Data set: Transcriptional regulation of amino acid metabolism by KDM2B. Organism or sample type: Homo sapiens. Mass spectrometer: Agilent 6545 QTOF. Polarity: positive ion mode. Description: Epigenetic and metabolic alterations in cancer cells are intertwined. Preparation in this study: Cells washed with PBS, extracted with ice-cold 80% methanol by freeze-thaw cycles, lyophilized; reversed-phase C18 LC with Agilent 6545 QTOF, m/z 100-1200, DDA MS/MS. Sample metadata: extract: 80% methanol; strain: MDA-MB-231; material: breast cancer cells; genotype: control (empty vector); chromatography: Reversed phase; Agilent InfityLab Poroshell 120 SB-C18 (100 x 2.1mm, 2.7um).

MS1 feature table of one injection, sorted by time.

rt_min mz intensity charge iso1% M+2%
6.00 457.253 4.7e5 2 49 -
6.00 250.681 2.7e5 2 22 -
6.01 143.106 2.3e5 - - -
6.04 105.034 8.5e5 - - -
6.04 225.123 4.3e5 1 12 -
6.05 697.994 1.8e5 3 78 -
6.05 283.598 1.6e5 - - -
6.06 644.335 4.3e5 1 31 7
6.07 320.206 1.6e5 1 20 -
6.09 103.087 5.4e5 - - -
6.09 292.175 3.3e5 1 13 -
6.09 264.144 2.9e5 - - -
6.13 116.071 1.4e6 - - -
6.13 247.074 9.0e5 - - -
6.13 533.779 8.3e5 2 59 -
6.13 424.171 5.1e5 1 21 -
6.13 475.280 2.2e5 2 40 -
6.15 338.170 5.3e5 1 18 -
6.15 125.039 2.4e5 - - -
6.15 104.964 2.3e5 - - -
6.15 307.131 2.2e5 1 22 -
6.15 167.106 1.7e5 - - -
6.16 172.006 3.4e5 - - -
6.16 354.176 2.1e5 - - -
6.21 254.102 9.7e5 1 14 -
6.21 236.665 2.9e5 2 25 -
6.23 295.164 7.4e5 1 16 -
6.23 329.149 4.5e5 1 22 -
6.23 252.122 2.1e5 - - -
6.24 155.070 1.6e5 - - -
6.25 466.519 2.1e5 - - -
6.25 213.111 1.6e5 - - -
6.25 83.086 1.6e5 - - -
6.27 358.197 3.4e5 1 13 -
6.27 466.268 1.9e5 2 45 -
6.28 295.128 7.5e5 - - -
6.28 314.181 3.9e5 1 13 -
6.28 245.186 2.5e5 - - -
6.30 283.174 5.5e5 1 15 -
6.30 221.576 2.6e5 - - -
